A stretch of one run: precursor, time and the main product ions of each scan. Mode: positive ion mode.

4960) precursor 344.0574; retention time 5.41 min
strong (>30%): 98.987 132.080 327.091 344.061 204.147 255.006 335.111
medium (5-30%): 74.049 87.019 90.059

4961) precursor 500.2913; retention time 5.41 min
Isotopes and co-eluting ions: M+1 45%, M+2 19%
strong (>30%): 339.260 155.086 268.181 500.298 158.138 184.067 232.181 233.109 242.173 309.062

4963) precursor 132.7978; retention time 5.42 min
strong (>30%): 44.051 45.055 43.032
medium (5-30%): 91.061 90.059

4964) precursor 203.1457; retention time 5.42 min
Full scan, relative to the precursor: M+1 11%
strong (>30%): 84.082 114.094 72.083
medium (5-30%): 143.119 60.044
weak (<5%): 70.067

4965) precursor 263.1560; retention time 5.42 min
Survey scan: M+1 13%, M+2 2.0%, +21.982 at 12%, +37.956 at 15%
strong (>30%): 132.081 90.058

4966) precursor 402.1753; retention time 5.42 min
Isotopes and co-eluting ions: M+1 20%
strong (>30%): 132.081 90.056

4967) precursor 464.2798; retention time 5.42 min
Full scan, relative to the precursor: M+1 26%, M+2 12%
strong (>30%): 464.280
medium (5-30%): 272.143 343.035 115.090 120.084 218.132 259.172 287.171 332.220 377.194

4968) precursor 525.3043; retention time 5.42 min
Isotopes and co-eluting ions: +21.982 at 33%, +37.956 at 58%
strong (>30%): 132.080
medium (5-30%): 263.156

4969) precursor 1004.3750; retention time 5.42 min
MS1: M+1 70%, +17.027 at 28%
strong (>30%): 1004.376 132.080 263.158
medium (5-30%): 497.369 125.931 231.928 428.063 519.138 750.831 845.133

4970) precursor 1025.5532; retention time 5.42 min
strong (>30%): 1025.558
medium (5-30%): 170.035 546.420 610.168 763.314 777.802 1004.399 165.799 178.951 181.212

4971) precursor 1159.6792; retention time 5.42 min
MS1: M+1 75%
strong (>30%): 1025.558 215.856 385.926 701.113 225.746 236.790 337.051 350.427 353.871 364.319

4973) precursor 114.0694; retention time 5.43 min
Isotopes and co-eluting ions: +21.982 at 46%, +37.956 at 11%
strong (>30%): 44.051
medium (5-30%): 43.032 86.072
weak (<5%): 41.041 61.991 66.016 68.049 73.001

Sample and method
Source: Homo sapiens
MS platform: ABI Sciex 6600 TripleTOF
Genotype: YEATS8 knockdown
Material: breast cancer cells
Strain: MCF-7
Run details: chromatography: Reversed phase; ACQUITY UPLC BEH Amide (100 x 2.1mm,1.7um); sample source: MCF-7 cell
Project: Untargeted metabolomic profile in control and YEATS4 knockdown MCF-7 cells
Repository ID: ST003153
